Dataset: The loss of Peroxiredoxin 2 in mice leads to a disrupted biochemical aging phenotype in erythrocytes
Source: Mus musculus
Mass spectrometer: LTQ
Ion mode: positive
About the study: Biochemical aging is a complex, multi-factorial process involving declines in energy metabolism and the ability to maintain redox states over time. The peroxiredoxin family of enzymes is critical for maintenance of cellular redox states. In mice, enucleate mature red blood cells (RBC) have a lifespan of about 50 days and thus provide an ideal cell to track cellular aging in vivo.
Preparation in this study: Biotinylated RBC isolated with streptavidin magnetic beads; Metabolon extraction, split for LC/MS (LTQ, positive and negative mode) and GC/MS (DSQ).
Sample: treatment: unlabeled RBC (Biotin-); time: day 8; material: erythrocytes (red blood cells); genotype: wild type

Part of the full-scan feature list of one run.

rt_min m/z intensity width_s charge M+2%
5.58 522.4 2.9e5 2 - -
5.58 270.3 9.3e4 2 - -
5.60 650.4 1.2e5 2 1 12
5.60 556.3 7.7e4 2 1 -
5.61 412.1 1.6e5 2 - -
5.62 806.4 5.0e5 5 1 -
5.62 704.4 3.6e5 4 1 25
5.63 456.2 1.8e7 2 1 5
5.63 461.4 2.7e6 2 1 5
5.63 439.2 6.8e5 1 1 -
5.63 897.7 5.2e5 1 1 29
5.63 497.9 4.0e5 2 1 12
5.63 896.6 1.6e5 1 - -
5.63 900.1 1.0e5 3 1 -
5.64 703.4 8.5e5 4 - -
5.64 497.4 8.8e4 2 - -
5.64 895.6 8.0e4 2 - -
5.64 453.4 7.8e4 2 - -
5.66 764.2 1.8e5 4 1 -
5.66 752.6 1.4e5 4 1 21
5.67 330.3 1.7e5 2 1 16
5.67 764.4 1.3e5 5 - -
5.67 329.5 7.7e4 2 - -
5.67 101.2 7.7e4 45 - -
5.68 419.1 1.9e5 4 - -
5.68 356.2 9.0e4 3 1 22
5.69 828.4 4.1e5 3 1 -
5.69 411.9 7.6e4 3 - -
5.70 725.5 5.2e5 2 1 11
5.70 830.4 1.8e5 3 1 -
5.70 810.5 1.4e5 5 - -
5.70 417.4 1.0e5 8 - -
5.70 418.5 7.4e4 10 - -
5.70 818.5 4.5e5 5 1 19
5.70 837.6 3.1e5 4 1 -
5.70 834.5 1.7e5 5 1 -
5.70 781.6 1.3e5 4 - -
5.70 808.5 1.2e5 8 1 -
5.70 676.4 9.2e4 1 1 -
5.70 482.2 8.9e4 4 1 -
5.71 470.2 2.8e6 3 1 5
5.71 475.4 1.1e6 2 1 6
5.71 854.4 3.0e5 4 1 27
5.71 453.2 2.0e5 2 - -
5.71 815.5 2.4e5 4 1 28
5.72 754.5 8.5e5 4 1 14
5.72 832.5 2.5e5 5 1 -
5.72 406.4 1.0e5 3 - -
5.72 793.5 9.4e4 5 - -
5.72 794.5 8.8e4 5 - -
5.73 796.5 2.8e5 4 1 21
5.73 813.5 2.0e5 4 1 -
5.73 766.4 1.1e5 5 1 -
5.73 546.3 1.2e6 2 1 28
5.73 524.4 1.0e6 2 1 7
5.74 563.3 8.7e5 2 1 11
5.74 732.4 4.4e5 4 1 14
5.74 553.4 1.5e5 2 1 17
5.74 780.3 1.0e5 6 - -
5.74 795.7 9.7e4 5 - -
5.75 790.3 1.9e6 3 1 17
5.75 812.4 4.3e5 4 - -
5.75 751.5 1.4e5 4 - -
5.75 729.5 1.2e5 4 1 -
5.75 753.9 1.2e5 3 - -
5.75 822.5 1.0e5 5 1 -
5.75 399.1 8.5e4 3 - -
5.77 804.5 1.9e6 2 1 14
5.77 440.1 3.2e5 2 1 -
5.77 839.6 1.0e5 7 - -
5.77 439.5 9.9e4 2 - -
5.77 445.4 8.1e4 2 1 -
5.79 370.1 3.9e5 2 1 -
5.79 484.2 3.9e6 2 1 6
5.79 489.4 5.1e5 2 1 7
5.79 467.2 7.7e4 3 1 22
5.80 526.0 1.2e5 2 1 -
5.81 782.4 1.2e6 7 1 14
5.83 199.0 8.0e4 14 - -
5.83 740.3 4.7e5 5 1 16
5.83 411.8 9.2e4 5 - -
5.83 762.5 7.2e4 5 1 -
5.84 370.0 5.7e5 2 1 6
5.85 411.2 8.2e4 6 - -
5.86 374.1 7.3e4 3 - -
5.86 181.0 8.7e4 10 - -
5.86 284.4 7.3e4 3 - -
5.87 830.5 2.9e5 2 1 24
5.87 809.5 2.4e5 3 1 -
5.87 454.0 1.3e5 2 1 -
5.87 812.4 1.2e5 3 - -
5.88 130.2 7.8e4 11 1 -
5.88 808.5 2.7e5 4 - -
5.88 102.2 2.4e5 9 - -
5.89 498.2 4.2e5 3 1 8
5.89 801.7 9.4e4 2 - -
5.89 422.1 8.1e4 2 1 -
5.89 503.4 7.8e4 2 1 -
5.90 391.1 3.7e6 2 1 5
5.90 797.3 3.3e6 1 - -
